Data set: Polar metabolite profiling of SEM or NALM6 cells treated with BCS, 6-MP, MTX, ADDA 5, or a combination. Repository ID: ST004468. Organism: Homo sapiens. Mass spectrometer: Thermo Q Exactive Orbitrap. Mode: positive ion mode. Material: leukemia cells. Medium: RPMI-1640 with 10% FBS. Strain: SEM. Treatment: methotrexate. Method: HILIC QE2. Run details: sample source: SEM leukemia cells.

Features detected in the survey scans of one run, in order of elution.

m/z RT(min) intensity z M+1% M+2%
292.908 18.32 2.5e5 - - -
310.877 18.32 2.4e5 - - -
376.848 18.32 1.8e5 - - -
464.844 18.32 1.3e5 - - -
416.841 18.32 1.2e5 - - -
131.086 18.37 4.8e5 - - -
163.112 18.37 1.4e5 - - -
111.092 18.37 1.2e5 - - -
200.184 18.44 1.4e5 - - -
149.023 18.47 1.4e6 - - -
139.123 18.47 2.4e5 - - -
327.008 18.47 1.3e5 - - -
203.223 18.52 1.4e5 - - -
129.139 18.54 5.8e5 - - -
84.963 18.54 4.9e5 - - -
128.991 18.54 4.3e5 - - -
358.880 18.54 1.6e5 - - -
73.196 18.54 1.3e5 - - -
140.971 18.57 2.7e5 - - -
320.904 18.57 2.4e5 - - -
168.938 18.57 2.3e5 - - -
420.318 18.57 1.5e5 - - -
75.200 18.57 1.3e5 - - -
298.922 18.59 2.0e5 - - -
237.163 18.59 1.7e5 - - -
88.022 18.59 1.5e5 - - -
128.946 18.61 8.5e5 - - -
294.873 18.61 4.0e5 - - -
226.905 18.61 2.7e5 - - -
77.642 18.61 1.4e5 - - -
853.792 18.64 8.9e5 - - -
398.840 18.64 7.1e5 - - -
128.963 18.64 6.5e5 - - -
413.266 18.64 4.9e5 - - -
73.196 18.64 3.4e5 - - -
128.967 18.64 3.1e5 - - -
582.339 18.64 3.0e5 2 79 -
862.809 18.64 2.8e5 - - -
761.292 18.64 2.7e5 - - -
750.300 18.64 2.7e5 - - -
75.200 18.64 2.3e5 - - -
544.797 18.64 2.3e5 - - -
400.837 18.64 2.3e5 - - -
315.936 18.64 2.2e5 - - -
70.315 18.64 1.6e5 - - -
398.872 18.64 1.5e5 - - -
625.786 18.66 1.0e6 - - -
677.812 18.66 7.2e5 - - -
519.823 18.66 4.3e5 - - -
708.311 18.66 3.6e5 - - -
447.347 18.66 3.5e5 - - -
991.760 18.66 3.0e5 - - -
634.849 18.66 2.8e5 - - -
795.737 18.66 2.7e5 - - -
549.868 18.66 2.7e5 - - -
624.330 18.66 2.5e5 - - -
553.312 18.66 2.4e5 - - -
626.289 18.66 2.0e5 - - -
72.081 18.66 1.5e5 - - -
643.837 18.69 1.0e6 - - -
425.867 18.69 6.4e5 - - -
398.884 18.69 6.0e5 - - -
128.969 18.69 5.5e5 - - -
128.936 18.69 5.2e5 - - -
824.764 18.69 5.1e5 - - -
908.744 18.69 4.9e5 - - -
462.877 18.69 3.5e5 - - -
128.932 18.69 2.7e5 - - -
274.789 18.69 2.0e5 - - -
234.077 18.69 2.0e5 - - -
89.107 18.69 1.5e5 - - -
727.819 18.71 1.2e6 - - -
802.782 18.71 1.0e6 - - -
477.846 18.71 8.9e5 - - -
848.719 18.71 8.8e5 - - -
855.764 18.71 8.3e5 - - -
356.913 18.71 7.6e5 - - -
332.868 18.71 7.4e5 - - -
939.747 18.71 7.3e5 - - -
910.722 18.71 7.3e5 - - -
625.801 18.71 7.2e5 - - -
610.864 18.71 7.0e5 - - -
316.920 18.71 6.8e5 - - -
758.818 18.71 6.6e5 - - -
509.850 18.71 5.8e5 - - -
923.684 18.71 5.1e5 - - -
169.949 18.71 5.0e5 - - -
770.312 18.71 4.2e5 - - -
170.950 18.71 3.7e5 - - -
907.276 18.71 3.2e5 2 152 -
926.784 18.71 3.2e5 - - -
250.948 18.71 3.2e5 - - -
834.284 18.71 3.1e5 - - -
644.338 18.71 3.1e5 - - -
890.700 18.71 3.1e5 - - -
697.320 18.71 3.1e5 - - -
316.188 18.71 3.0e5 - - -
248.931 18.71 2.8e5 - - -
540.348 18.71 2.4e5 - - -
606.293 18.71 2.4e5 - - -
784.777 18.71 1.9e5 - - -
80.085 18.71 1.7e5 - - -
100.752 18.71 1.5e5 - - -
550.838 18.74 1.4e6 - - -
780.801 18.74 1.3e6 - - -
917.765 18.74 1.3e6 - - -
687.800 18.74 1.2e6 - - -
539.847 18.74 1.1e6 - - -
954.683 18.74 1.1e6 - - -
833.784 18.74 9.8e5 - - -
886.763 18.74 8.6e5 - - -
895.784 18.74 8.1e5 - - -
778.827 18.74 7.7e5 - - -
413.859 18.74 6.9e5 - - -
601.847 18.74 6.9e5 - - -
740.782 18.74 6.7e5 - - -
937.775 18.74 6.5e5 - - -
970.746 18.74 6.1e5 - - -
731.751 18.74 5.8e5 - - -
674.836 18.74 5.6e5 - - -
817.719 18.74 5.2e5 - - -
635.320 18.74 5.1e5 - - -
311.219 18.74 4.4e5 - - -
666.321 18.74 4.4e5 2 45 -
426.868 18.74 4.3e5 - - -
765.740 18.74 4.2e5 - - -
784.735 18.74 3.8e5 - - -
781.302 18.74 3.8e5 - - -
655.330 18.74 3.7e5 - - -
510.850 18.74 3.6e5 - - -
542.321 18.74 3.6e5 - - -
610.767 18.74 3.4e5 - - -
812.803 18.74 3.1e5 - - -
943.684 18.74 3.1e5 - - -
859.709 18.74 2.4e5 - - -
342.896 18.74 2.4e5 - - -
688.301 18.74 2.4e5 - - -
822.743 18.74 1.9e5 - - -
77.640 18.74 1.8e5 - - -
86.974 18.74 1.5e5 - - -
561.828 18.76 1.5e6 - - -
519.839 18.76 1.4e6 - - -
612.837 18.76 1.4e6 - - -
950.738 18.76 1.3e6 - - -
864.783 18.76 1.2e6 1 19 -
656.801 18.76 1.2e6 - - -
749.800 18.76 1.2e6 - - -
292.876 18.76 1.1e6 - - -
870.701 18.76 1.1e6 - - -
694.846 18.76 1.1e6 - - -
645.810 18.76 1.0e6 - - -
875.774 18.76 9.4e5 - - -
771.782 18.76 9.2e5 - - -
466.855 18.76 8.6e5 - - -
572.804 18.76 8.1e5 - - -
793.765 18.76 7.0e5 - - -
393.863 18.76 4.3e5 - - -
842.800 18.76 4.2e5 - - -
438.833 18.76 4.1e5 - - -
946.792 18.76 3.9e5 - - -
334.865 18.76 3.9e5 - - -
941.719 18.76 3.9e5 - - -
823.294 18.76 3.5e5 2 136 -
846.744 18.76 3.5e5 - - -
981.739 18.76 3.3e5 - - -
961.729 18.76 3.3e5 - - -
677.310 18.76 3.3e5 - - -
739.311 18.76 3.1e5 2 134 -
317.915 18.76 2.9e5 - - -
467.343 18.76 2.9e5 - - -
918.267 18.76 2.5e5 - - -
85.219 18.76 2.3e5 - - -
82.089 18.76 1.8e5 - - -
95.217 18.76 1.4e5 - - -
583.810 18.78 1.4e6 - - -
158.165 18.78 1.4e6 - - -
769.810 18.78 1.4e6 - - -
667.791 18.78 1.3e6 - - -
435.855 18.78 1.2e6 - - -
866.758 18.78 1.1e6 - - -
274.897 18.78 1.1e6 - - -
959.756 18.78 1.0e6 - - -
932.703 18.78 1.0e6 - - -
897.756 18.78 9.2e5 - - -
813.774 18.78 7.8e5 - - -
497.855 18.78 6.6e5 - - -
84.963 18.78 5.9e5 - - -
976.665 18.78 5.9e5 - - -
888.740 18.78 5.8e5 1 51 -
572.821 18.78 5.5e5 - - -
504.804 18.78 5.1e5 - - -
358.918 18.78 5.0e5 - - -
865.285 18.78 4.8e5 - - -
274.890 18.78 4.7e5 - - -
762.763 18.78 4.4e5 - - -
979.765 18.78 4.4e5 - - -
835.755 18.78 4.4e5 - - -
422.884 18.78 3.9e5 - - -
500.329 18.78 3.4e5 - - -
340.854 18.78 3.2e5 - - -
70.754 18.78 2.9e5 - - -
75.200 18.78 2.7e5 - - -
425.287 18.78 2.6e5 - - -
488.869 18.78 2.5e5 - - -
70.753 18.78 2.1e5 - - -
408.869 18.78 2.1e5 - - -
730.293 18.78 2.0e5 - - -
72.757 18.78 1.8e5 - - -
84.970 18.78 1.7e5 - - -
623.828 18.81 1.5e6 - - -
791.792 18.81 1.4e6 - - -
685.828 18.81 1.2e6 2 43 -
274.925 18.81 1.1e6 - - -
729.792 18.81 1.1e6 - - -
811.802 18.81 9.8e5 - - -
234.929 18.81 9.6e5 - - -
948.764 18.81 9.5e5 - - -
711.755 18.81 8.5e5 - - -
659.777 18.81 8.4e5 1 50 -
709.782 18.81 8.1e5 - - -
837.720 18.81 6.8e5 - - -
340.898 18.81 6.0e5 - - -
528.854 18.81 5.8e5 - - -
751.772 18.81 5.7e5 - - -
274.935 18.81 4.8e5 - - -
593.330 18.81 4.7e5 - - -
972.720 18.81 3.7e5 - - -
169.980 18.81 3.6e5 - - -
559.855 18.81 3.4e5 - - -
213.146 18.81 3.1e5 - - -
72.758 18.81 3.1e5 - - -
678.813 18.81 3.0e5 - - -
464.857 18.81 2.7e5 - - -
766.741 18.81 2.5e5 - - -
357.908 18.81 2.2e5 - - -
150.026 18.81 2.2e5 - - -
104.008 18.81 2.1e5 - - -
899.727 18.81 1.9e5 - - -
79.647 18.81 1.9e5 - - -
634.819 18.83 1.5e6 - - -
594.803 18.83 1.2e6 - - -
234.908 18.83 9.7e5 - - -
157.083 18.83 7.5e5 - - -
128.992 18.83 7.2e5 - - -
340.864 18.83 5.2e5 - - -
877.746 18.83 4.8e5 - - -
689.772 18.83 3.7e5 - - -
700.767 18.83 3.6e5 - - -
761.794 18.83 3.3e5 - - -
773.754 18.83 3.2e5 - - -
315.905 18.83 2.9e5 - - -
887.265 18.83 2.8e5 - - -
80.085 18.83 1.8e5 - - -
584.312 18.83 1.6e5 - - -
91.421 18.83 1.5e5 - - -
678.769 18.86 6.9e5 - - -
526.831 18.86 5.6e5 - - -
721.776 18.86 4.6e5 - - -
845.273 18.86 2.8e5 - - -
815.745 18.86 2.4e5 - - -
708.812 18.86 2.3e5 - - -
193.131 18.86 2.1e5 - - -
753.742 18.86 2.0e5 - - -
655.831 18.88 5.3e5 1 61 -
783.776 18.88 4.1e5 - - -
919.739 18.88 3.0e5 - - -
527.887 18.88 2.6e5 - - -
159.113 18.88 2.4e5 - - -
234.077 18.88 2.3e5 - - -
531.330 18.88 2.2e5 - - -
136.062 18.88 2.0e5 - - -
89.107 18.88 1.8e5 - - -
613.339 18.90 2.6e5 - - -
302.905 18.90 2.1e5 - - -
170.096 18.90 1.7e5 - - -
163.133 18.90 1.7e5 - - -
147.169 18.90 1.5e5 - - -
266.172 18.90 1.5e5 - - -
84.964 18.93 5.1e5 - - -
624.830 18.93 1.6e5 - - -
728.321 18.93 1.6e5 - - -
292.908 18.95 2.7e5 - - -
898.257 18.95 2.2e5 - - -
144.982 18.95 1.6e5 - - -
164.921 18.95 1.4e5 - - -
111.092 18.95 1.3e5 - - -
128.993 18.98 5.3e5 - - -
139.123 18.98 2.3e5 - - -
112.112 18.98 1.9e5 - - -
79.021 18.98 1.8e5 - - -
286.928 18.98 1.3e5 - - -
128.971 19.00 3.8e5 - - -
128.935 19.00 2.4e5 - - -
128.973 19.00 1.9e5 - - -
179.064 19.00 1.8e5 - - -
72.081 19.00 1.7e5 - - -
203.223 19.03 1.6e5 - - -
279.159 19.05 2.3e5 - - -
174.128 19.07 2.9e5 - - -
123.055 19.07 1.3e5 - - -
186.944 19.10 2.2e5 - - -
327.008 19.10 1.2e5 - - -
131.085 19.12 5.7e5 - - -
119.086 19.12 4.7e5 - - -
185.092 19.12 1.8e5 - - -
74.096 19.15 9.2e5 - - -
180.964 19.15 2.1e5 - - -
140.972 19.15 2.0e5 - - -
129.139 19.17 5.3e5 - - -
113.107 19.17 2.9e5 - - -
420.331 19.17 1.9e5 - - -
158.154 19.17 1.8e5 - - -
296.131 19.20 1.4e5 - - -
418.856 19.22 2.0e5 - - -
502.812 19.25 5.2e5 - - -
674.746 19.25 2.2e5 - - -
630.783 19.25 1.7e5 - - -
396.848 19.27 1.2e6 - - -
462.820 19.27 8.6e5 - - -
568.784 19.27 4.6e5 - - -
608.777 19.27 2.3e5 - - -
440.838 19.27 1.9e5 - - -
524.821 19.27 1.6e5 - - -
268.902 19.27 1.5e5 - - -
546.804 19.27 1.5e5 - - -
330.876 19.27 1.5e5 - - -
608.802 19.27 1.4e5 - - -
624.749 19.27 1.3e5 - - -
652.766 19.27 1.3e5 - - -
184.920 19.30 1.3e6 - - -
584.758 19.30 3.2e5 - - -
334.874 19.30 2.8e5 - - -
224.912 19.30 2.5e5 - - -
690.720 19.30 1.4e5 - - -
228.196 19.30 1.3e5 - - -
412.822 19.32 6.8e5 - - -
478.794 19.32 5.5e5 - - -
518.786 19.32 3.3e5 - - -
562.776 19.32 1.3e5 - - -
306.263 19.32 1.3e5 - - -
434.830 19.32 1.3e5 - - -
456.812 19.32 1.3e5 - - -
372.829 19.35 1.0e6 1 5 15
494.768 19.35 4.2e5 - - -
534.760 19.35 2.3e5 - - -
600.732 19.35 1.9e5 - - -
428.796 19.37 4.8e5 - - -
390.801 19.37 1.7e5 - - -
550.735 19.37 1.6e5 - - -
616.705 19.37 1.5e5 - - -
350.847 19.37 1.4e5 - - -
200.894 19.40 9.6e5 - - -
388.803 19.40 7.1e5 - - -
510.742 19.40 3.3e5 - - -
202.892 19.40 1.3e5 - - -
277.199 19.40 1.3e5 - - -
322.832 19.42 1.2e6 - - -
324.830 19.42 2.5e5 - - -
366.821 19.42 1.6e5 - - -
80.954 19.42 1.3e5 - - -
632.679 19.42 1.3e5 - - -
444.770 19.45 4.0e5 - - -
526.716 19.45 3.1e5 - - -
406.775 19.45 1.5e5 - - -
404.777 19.47 5.6e5 - - -
160.895 19.47 1.3e5 - - -
504.735 19.47 1.3e5 - - -
338.805 19.50 9.8e5 - - -
216.868 19.50 6.5e5 - - -
460.744 19.50 2.7e5 - - -
340.804 19.50 2.4e5 - - -
332.162 19.50 1.5e5 - - -
420.751 19.52 4.6e5 - - -
542.690 19.52 2.2e5 - - -
422.749 19.52 1.7e5 - - -
260.857 19.52 1.5e5 - - -
218.866 19.52 1.5e5 - - -
482.752 19.52 1.4e5 - - -
180.871 19.55 2.0e5 - - -
276.831 19.55 1.4e5 - - -
382.795 19.58 2.0e5 - - -
398.769 19.58 1.9e5 - - -
520.709 19.58 1.4e5 - - -
438.723 19.58 1.2e5 - - -
96.928 19.60 6.3e5 - - -
356.778 19.60 2.3e5 - - -
316.785 19.60 2.3e5 - - -
250.051 19.60 1.9e5 - - -
214.090 19.60 1.6e5 - - -
354.779 19.63 6.2e5 - - -
436.725 19.63 2.9e5 - - -
370.753 19.63 2.5e5 - - -
232.842 19.63 2.1e5 - - -
314.787 19.65 5.9e5 - - -
476.718 19.65 2.2e5 - - -
558.663 19.65 1.8e5 - - -
138.919 19.65 1.3e5 - - -
114.091 19.70 2.6e5 - - -
74.096 19.78 9.5e5 - - -
88.076 19.78 6.6e5 - - -
226.180 19.78 2.4e5 - - -
276.195 19.83 6.4e5 - - -
171.113 19.86 2.1e5 - - -
164.067 19.86 1.6e5 - - -
128.954 19.96 1.0e6 - - -
306.858 19.96 5.8e5 - - -
135.080 19.96 5.5e5 - - -
250.891 19.96 4.1e5 - - -
372.829 19.96 3.1e5 - - -
290.884 19.96 2.8e5 - - -
428.796 19.96 2.3e5 - - -
412.822 19.96 1.5e5 - - -
494.768 19.96 1.4e5 - - -
143.040 19.96 1.3e5 - - -
